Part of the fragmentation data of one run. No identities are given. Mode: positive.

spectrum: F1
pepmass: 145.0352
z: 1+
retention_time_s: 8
mz: 56.9652, abundance: 3
mz: 62.9295, abundance: 1
mz: 71.0494, abundance: 3
mz: 81.0336, abundance: 1
mz: 84.9598, abundance: 100
mz: 85.0285, abundance: 1
mz: 85.9633, abundance: 2
mz: 97.0077, abundance: 5
mz: 98.0600, abundance: 1
mz: 98.0962, abundance: 1
mz: 99.0440, abundance: 13
mz: 102.9703, abundance: 23
mz: 103.9555, abundance: 1
mz: 116.9723, abundance: 2
mz: 118.9674, abundance: 2
mz: 120.9808, abundance: 12
mz: 121.9661, abundance: 10
mz: 122.0192, abundance: 53
mz: 127.0389, abundance: 3
mz: 135.0077, abundance: 2
mz: 138.9917, abundance: 1

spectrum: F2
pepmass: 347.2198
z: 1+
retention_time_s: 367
mz: 81.0700, abundance: 12
mz: 95.0858, abundance: 7
mz: 133.1011, abundance: 9
mz: 269.3328, abundance: 7
mz: 343.3706, abundance: 7
mz: 347.2197, abundance: 100

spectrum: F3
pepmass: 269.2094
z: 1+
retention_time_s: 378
mz: 70.0655, abundance: 30
mz: 71.0858, abundance: 8
mz: 81.0699, abundance: 9
mz: 88.0758, abundance: 10
mz: 95.0856, abundance: 18
mz: 121.1015, abundance: 9
mz: 154.9130, abundance: 8
mz: 217.9671, abundance: 8
mz: 269.2079, abundance: 100

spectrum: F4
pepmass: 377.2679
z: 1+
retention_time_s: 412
mz: 69.9708, abundance: 5
mz: 75.0264, abundance: 7
mz: 79.0546, abundance: 9
mz: 81.0700, abundance: 15
mz: 90.9768, abundance: 11
mz: 93.0701, abundance: 15
mz: 95.0857, abundance: 8
mz: 97.0646, abundance: 8
mz: 121.1014, abundance: 12
mz: 131.0850, abundance: 10
mz: 143.8426, abundance: 9
mz: 151.0753, abundance: 8
mz: 206.2589, abundance: 8
mz: 377.2656, abundance: 100

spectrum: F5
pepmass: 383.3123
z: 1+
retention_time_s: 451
mz: 87.9537, abundance: 6
mz: 95.0855, abundance: 8
mz: 107.0854, abundance: 6
mz: 109.1009, abundance: 9
mz: 184.8890, abundance: 11
mz: 218.2088, abundance: 5
mz: 316.3836, abundance: 6
mz: 341.1786, abundance: 8
mz: 342.1806, abundance: 7
mz: 383.3136, abundance: 100

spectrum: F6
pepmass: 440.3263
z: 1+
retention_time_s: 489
mz: 90.9766, abundance: 14
mz: 107.0857, abundance: 11
mz: 158.0348, abundance: 9
mz: 440.3266, abundance: 100

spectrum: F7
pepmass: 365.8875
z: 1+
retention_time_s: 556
mz: 62.9821, abundance: 23
mz: 90.9769, abundance: 13
mz: 129.9878, abundance: 100
mz: 184.8890, abundance: 27
